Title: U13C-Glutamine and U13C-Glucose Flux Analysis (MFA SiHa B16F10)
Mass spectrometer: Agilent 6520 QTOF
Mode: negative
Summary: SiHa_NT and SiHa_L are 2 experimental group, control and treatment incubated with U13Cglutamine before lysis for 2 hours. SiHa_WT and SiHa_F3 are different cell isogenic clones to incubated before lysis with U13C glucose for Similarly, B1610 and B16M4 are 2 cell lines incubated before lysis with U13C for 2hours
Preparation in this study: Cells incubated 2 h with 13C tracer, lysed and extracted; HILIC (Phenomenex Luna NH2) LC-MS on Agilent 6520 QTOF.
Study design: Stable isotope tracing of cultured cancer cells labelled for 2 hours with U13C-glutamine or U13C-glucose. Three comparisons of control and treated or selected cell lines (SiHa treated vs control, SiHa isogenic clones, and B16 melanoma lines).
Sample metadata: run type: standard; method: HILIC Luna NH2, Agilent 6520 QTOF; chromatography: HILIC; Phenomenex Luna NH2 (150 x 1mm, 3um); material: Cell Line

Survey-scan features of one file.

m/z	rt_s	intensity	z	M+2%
381.093	1196	1.0e3	-	-
399.958	1196	1.0e3	-	-
367.024	1196	9.5e2	-	-
559.517	1197	1.5e3	-	-
407.554	1197	1.3e3	-	-
551.011	1198	1.6e3	-	-
260.922	1198	1.4e3	-	-
362.938	1198	1.0e3	-	-
320.165	1198	9.6e2	-	-
492.809	1198	9.5e2	-	-
474.288	1198	9.3e2	-	-
519.852	1199	1.9e3	-	-
372.972	1199	1.6e3	-	-
448.991	1199	1.3e3	-	-
202.058	1199	9.6e2	-	-
413.877	1200	1.9e3	-	-
399.103	1200	1.9e3	-	-
673.066	1200	1.9e3	1	-
346.057	1200	1.4e3	-	-
275.019	1200	1.1e3	-	-
405.563	1201	1.2e3	-	-
513.526	1201	9.7e2	-	-
357.089	1201	9.6e2	-	-
473.293	1202	1.7e3	-	-
372.968	1202	1.4e3	-	-
226.944	1202	1.3e3	-	-
381.086	1202	1.2e3	-	-
558.066	1202	1.1e3	-	-
288.960	1202	1.0e3	-	-
530.031	1203	2.3e3	2	-
665.044	1203	2.1e3	-	-
366.937	1203	1.2e3	-	-
369.007	1203	1.0e3	-	-
255.236	1203	9.9e2	-	-
362.933	1203	9.6e2	-	-
211.002	1203	9.3e2	-	-
348.922	1204	1.3e3	-	-
347.208	1204	9.4e2	-	-
252.929	1205	1.5e3	-	-
435.037	1205	1.5e3	-	-
380.545	1205	1.4e3	-	-
596.822	1205	1.2e3	-	-
337.068	1205	1.1e3	-	-
463.280	1205	1.0e3	-	-
379.540	1206	1.6e3	-	-
438.959	1206	1.5e3	-	-
398.546	1206	1.4e3	-	-
408.017	1206	1.3e3	-	-
418.255	1206	1.1e3	-	-
798.094	1206	1.1e3	-	-
217.106	1206	1.1e3	-	-
340.978	1207	1.6e3	-	-
116.967	1207	1.5e3	-	-
408.887	1207	1.3e3	-	-
286.915	1207	9.7e2	-	-
378.531	1208	2.0e3	-	-
380.549	1208	1.7e3	-	-
456.523	1208	1.1e3	-	-
491.300	1208	9.6e2	-	-
415.877	1209	2.3e3	-	-
330.909	1209	1.5e3	-	-
294.993	1209	1.4e3	-	-
465.531	1209	1.4e3	-	-
433.287	1210	1.2e3	-	-
441.878	1211	1.6e3	-	-
442.873	1211	1.4e3	-	-
495.517	1211	1.2e3	-	-
233.049	1211	1.2e3	-	-
444.954	1211	1.1e3	-	-
389.045	1211	9.4e2	-	-
208.941	1212	1.9e3	-	-
261.132	1212	1.7e3	-	-
504.518	1212	1.2e3	-	-
265.011	1213	2.0e3	-	-
378.535	1213	1.6e3	-	-
318.153	1213	1.6e3	-	-
380.913	1213	1.5e3	-	-
255.239	1213	9.6e2	-	-
489.295	1214	1.2e3	-	-
501.844	1214	1.1e3	-	-
448.990	1215	1.2e3	-	-
551.818	1215	1.1e3	-	-
363.209	1215	9.6e2	-	-
320.168	1215	9.5e2	-	-
270.951	1216	1.5e3	-	-
596.817	1216	1.3e3	-	-
406.248	1216	1.0e3	-	-
390.867	1216	1.0e3	-	-
288.956	1216	9.7e2	-	-
494.942	1217	1.2e3	-	-
464.004	1217	1.1e3	-	-
273.012	1217	1.1e3	-	-
609.032	1217	9.7e2	-	-
157.125	1217	9.3e2	-	-
383.551	1217	9.3e2	-	-
196.999	1218	2.1e3	-	-
289.065	1218	1.5e3	-	-
442.875	1218	1.3e3	-	-
226.949	1218	1.0e3	-	-
637.788	1218	1.0e3	-	-
304.020	1219	1.2e3	-	-
440.517	1219	1.1e3	-	-
477.289	1219	9.8e2	-	-
521.002	1219	9.6e2	-	-
400.865	1219	9.3e2	-	-
491.305	1220	9.7e2	-	-
304.171	1221	1.2e3	-	-
304.015	1222	1.6e3	-	-
401.527	1222	1.2e3	-	-
358.004	1222	1.1e3	-	-
488.508	1223	1.6e3	2	-
380.907	1224	1.4e3	-	-
537.808	1224	1.2e3	-	-
479.504	1225	1.7e3	-	-
377.190	1225	1.4e3	-	-
296.086	1225	1.1e3	-	-
317.899	1225	1.0e3	-	-
372.545	1227	2.3e3	-	-
449.291	1227	1.6e3	-	-
449.523	1227	1.3e3	-	-
516.804	1227	1.1e3	-	-
491.297	1227	1.0e3	-	-
439.882	1228	2.2e3	-	-
289.061	1228	1.2e3	-	-
550.769	1229	1.5e3	-	-
233.049	1229	1.3e3	-	-
400.870	1229	1.1e3	-	-
257.930	1230	2.2e3	-	-
177.041	1230	2.2e3	-	-
208.076	1230	2.2e3	-	-
537.813	1230	1.3e3	-	-
313.992	1230	1.1e3	-	-
259.928	1231	1.6e3	-	-
463.269	1231	1.2e3	-	-
348.925	1231	1.0e3	-	-
373.871	1231	9.5e2	-	-
318.153	1232	1.8e3	-	-
613.788	1233	9.7e2	-	-
430.253	1233	9.4e2	-	-
146.032	1234	1.3e3	-	-
438.963	1234	1.3e3	-	-
420.232	1234	1.1e3	-	-
175.167	1235	9.4e2	-	-
338.988	1236	2.0e3	-	-
461.292	1236	1.5e3	-	-
210.932	1236	1.0e3	-	-
134.981	1236	9.5e2	-	-
515.950	1237	9.7e2	-	-
254.912	1237	9.6e2	-	-
137.940	1238	2.1e3	-	-
334.149	1238	1.3e3	-	-
426.025	1239	2.2e3	1	-
235.115	1239	1.3e3	-	-
551.822	1239	9.7e2	-	-
273.014	1240	1.5e3	-	-
276.882	1241	1.5e3	-	-
489.289	1241	1.1e3	-	-
291.108	1242	1.4e3	-	-
477.290	1242	1.0e3	-	-
275.887	1243	1.7e3	-	-
595.786	1243	1.4e3	-	-
550.776	1243	1.4e3	-	-
491.301	1243	1.0e3	-	-
477.843	1244	2.3e3	-	-
277.124	1244	1.2e3	-	-
403.556	1245	1.5e3	-	-
340.984	1245	1.1e3	-	-
286.916	1246	1.8e3	-	-
639.786	1248	1.1e3	-	-
983.001	1248	1.0e3	-	-
260.925	1249	1.5e3	-	-
138.940	1249	1.3e3	-	-
705.993	1250	1.5e3	-	-
340.906	1250	1.1e3	-	-
432.836	1251	1.8e3	-	-
400.865	1251	1.4e3	-	-
397.046	1251	9.7e2	-	-
186.978	1253	2.3e3	-	-
334.149	1253	1.5e3	-	-
655.794	1253	1.2e3	-	-
407.046	1253	1.2e3	-	-
372.968	1253	1.1e3	-	-
404.235	1253	1.1e3	-	-
146.031	1253	1.1e3	-	-
261.129	1253	9.9e2	-	-
956.972	1253	9.5e2	-	-
193.057	1255	1.8e3	-	-
256.968	1255	1.5e3	-	-
492.805	1255	1.4e3	2	-
435.978	1255	9.5e2	-	-
184.989	1256	2.1e3	-	-
596.805	1256	1.4e3	-	-
476.297	1256	1.1e3	-	-
441.873	1257	1.6e3	-	-
449.292	1257	1.5e3	-	-
433.288	1257	1.1e3	-	-
551.813	1257	1.1e3	-	-
214.918	1258	2.3e3	-	-
411.560	1258	9.5e2	-	-
318.516	1259	1.4e3	-	-
